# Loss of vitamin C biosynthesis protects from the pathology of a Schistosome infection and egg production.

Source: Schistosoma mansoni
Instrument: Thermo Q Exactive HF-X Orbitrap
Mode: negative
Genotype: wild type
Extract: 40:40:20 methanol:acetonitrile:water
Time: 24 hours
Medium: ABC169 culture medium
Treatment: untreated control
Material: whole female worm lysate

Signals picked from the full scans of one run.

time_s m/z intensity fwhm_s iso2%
114 203.104 3.1e5 22 -
114 196.025 2.9e5 9 -
114 870.587 2.9e5 14 -
114 168.050 2.9e5 12 -
114 163.062 2.9e5 15 -
114 187.061 2.8e5 33 -
114 90.986 2.4e5 6 -
114 94.997 2.4e5 19 -
114 158.082 2.3e5 6 -
114 601.326 2.1e5 8 -
114 135.036 2.1e5 36 -
114 307.264 2.0e5 15 -
114 868.570 1.5e5 7 -
114 339.215 1.4e5 6 -
115 76.970 2.5e6 19 -
115 225.088 4.8e5 15 -
115 225.395 4.5e5 15 -
115 199.072 4.4e5 8 -
115 109.996 4.0e5 14 -
115 259.120 4.0e5 20 -
115 102.020 3.7e5 9 -
115 138.988 2.5e5 18 -
115 244.130 2.4e5 18 -
115 355.168 2.3e5 23 -
115 375.031 2.3e5 26 -
115 147.949 2.0e5 18 -
115 259.076 1.8e5 15 -
115 255.265 1.7e5 20 -
115 327.233 1.4e5 19 -
115 77.878 1.4e5 19 -
115 205.163 1.4e5 8 -
115 70.818 1.3e5 17 -
115 721.481 1.2e5 9 -
115 312.299 1.1e5 10 -
116 135.049 6.0e5 8 -
116 199.038 4.8e5 12 -
116 299.026 3.4e5 22 -
116 186.974 3.4e5 16 -
116 820.571 2.0e5 9 -
116 156.067 2.0e5 33 -
116 316.254 1.4e5 11 -
116 305.249 1.3e5 14 -
118 270.102 2.4e6 43 -
118 337.236 1.7e6 18 -
118 185.028 1.5e6 17 -
118 237.091 1.5e6 25 -
118 269.212 1.4e6 20 -
118 248.080 1.2e6 26 -
118 297.244 9.4e5 23 -
118 135.074 9.0e5 7 -
118 130.087 7.6e5 27 -
118 325.311 6.5e5 36 -
118 160.061 6.4e5 16 -
118 600.323 6.3e5 16 -
118 176.984 6.3e5 16 -
118 171.008 5.7e5 7 -
118 465.304 5.7e5 8 -
118 372.312 5.1e5 11 -
118 203.002 4.8e5 23 -
118 869.611 4.7e5 25 -
118 413.267 4.5e5 24 -
118 173.093 4.2e5 15 -
118 94.998 3.6e5 8 -
118 256.241 3.4e5 10 -
118 105.936 3.4e5 25 -
118 167.058 2.9e5 26 -
118 533.454 2.6e5 18 -
118 352.225 2.6e5 46 -
118 225.008 2.4e5 28 -
118 232.979 2.3e5 16 -
118 466.321 2.2e5 19 -
118 110.993 2.0e5 10 -
118 148.950 2.0e5 6 -
118 241.072 1.9e5 19 -
118 792.555 1.8e5 12 -
118 318.242 1.7e5 15 -
118 209.008 1.7e5 9 -
118 134.973 1.7e5 17 -
118 353.343 1.6e5 32 -
118 192.958 1.5e5 12 -
118 196.073 1.3e5 10 -
119 122.022 3.3e5 16 -
119 144.066 2.6e5 41 -
119 329.176 2.2e5 18 -
119 300.263 1.8e5 6 -
119 147.030 1.5e5 15 -
120 126.017 8.9e5 94 -
120 201.113 1.8e5 8 -
120 186.158 1.5e5 11 -
121 179.056 5.2e5 16 -
121 353.210 3.8e5 24 -
121 167.020 3.5e5 15 -
121 816.576 2.2e5 24 -
121 272.231 2.1e5 35 -
121 441.298 2.0e5 8 -
121 209.046 2.0e5 12 -
121 146.046 1.8e5 8 -
121 238.108 1.4e5 10 -
122 351.221 2.0e6 20 -
122 217.048 1.1e6 23 -
122 170.970 1.0e6 20 -
122 233.104 9.3e5 22 -
122 187.109 7.3e5 19 -
122 240.970 6.7e5 15 -
122 299.259 6.2e5 20 -
122 122.025 6.1e5 24 -
122 365.267 5.3e5 20 -
122 139.938 4.5e5 44 -
122 283.176 4.2e5 14 -
122 242.967 4.0e5 17 -
122 196.065 3.4e5 25 -
122 346.133 3.2e5 19 -
122 892.606 2.8e5 16 -
122 99.010 2.8e5 16 -
122 241.181 2.8e5 12 -
122 257.212 2.7e5 20 -
122 107.934 2.6e5 16 -
122 504.177 2.6e5 62 -
122 212.060 2.4e5 24 -
122 211.170 2.1e5 19 -
122 237.125 2.1e5 14 -
122 161.046 2.1e5 6 -
122 195.066 1.9e5 19 -
122 158.082 1.8e5 7 -
122 435.252 1.6e5 14 -
122 132.038 1.5e5 14 -
122 167.071 1.3e5 8 -
122 110.941 1.2e5 11 -
123 293.176 1.1e6 20 -
123 79.957 9.3e5 14 -
123 213.150 6.8e5 18 -
123 136.991 4.0e5 18 -
123 748.529 2.6e5 6 -
123 293.080 2.3e5 44 -
123 127.051 2.0e5 9 -
123 244.034 2.0e5 19 -
123 207.139 1.6e5 9 -
124 130.957 2.3e5 17 -
125 169.017 5.2e5 34 -
125 241.072 1.8e5 12 -
125 91.055 1.7e5 16 -
125 159.030 1.7e5 9 -
125 179.035 1.6e5 9 -
125 109.029 1.6e5 18 -
127 171.017 6.9e5 6 -
127 98.949 6.9e5 10 -
127 156.001 6.4e5 44 -
127 135.048 5.9e5 15 -
127 156.998 5.6e5 42 -
127 338.240 2.5e5 44 -
127 436.283 2.0e5 8 -
127 157.006 1.9e5 27 -
127 96.009 1.4e5 8 -
127 184.991 1.2e5 9 -
128 271.228 1.2e6 28 -
128 158.127 6.5e5 31 -
128 170.997 3.4e5 20 -
128 790.560 2.2e5 28 -
128 893.612 1.5e5 11 -
128 285.207 1.4e5 5 -
128 381.241 1.3e5 12 -
129 79.957 8.9e5 6 -
129 171.008 7.5e5 15 -
129 135.042 4.4e5 10 -
129 149.947 1.4e5 6 -
130 160.868 9.1e5 17 -
130 162.866 4.8e5 6 -
130 112.052 1.9e5 11 -
131 155.005 6.3e5 49 -
131 213.038 2.5e5 37 -
132 103.958 1.5e5 16 -
133 232.925 2.2e5 15 -
133 138.940 1.3e5 8 -
135 212.835 2.9e6 5 -
135 214.833 2.4e6 5 -
135 127.897 2.3e6 29 -
135 151.903 1.8e6 5 -
135 160.868 1.6e6 5 -
135 106.981 1.6e6 7 -
135 221.800 1.5e6 8 -
135 79.957 1.4e6 8 -
135 223.798 1.2e6 7 -
135 114.960 1.2e6 15 -
135 171.055 9.9e5 24 -
135 248.973 9.5e5 49 -
135 162.866 9.4e5 5 -
135 172.991 8.3e5 31 -
135 225.796 7.4e5 9 -
135 153.900 6.8e5 5 -
135 216.830 6.8e5 7 -
135 311.296 6.7e5 42 -
135 160.869 5.8e5 18 -
135 135.042 4.0e5 17 -
135 156.111 3.1e5 18 -
135 117.929 2.9e5 25 -
135 137.967 2.2e5 9 -
135 161.045 2.1e5 8 -
135 307.264 1.9e5 15 -
135 252.073 1.9e5 10 -
135 294.800 1.8e5 11 -
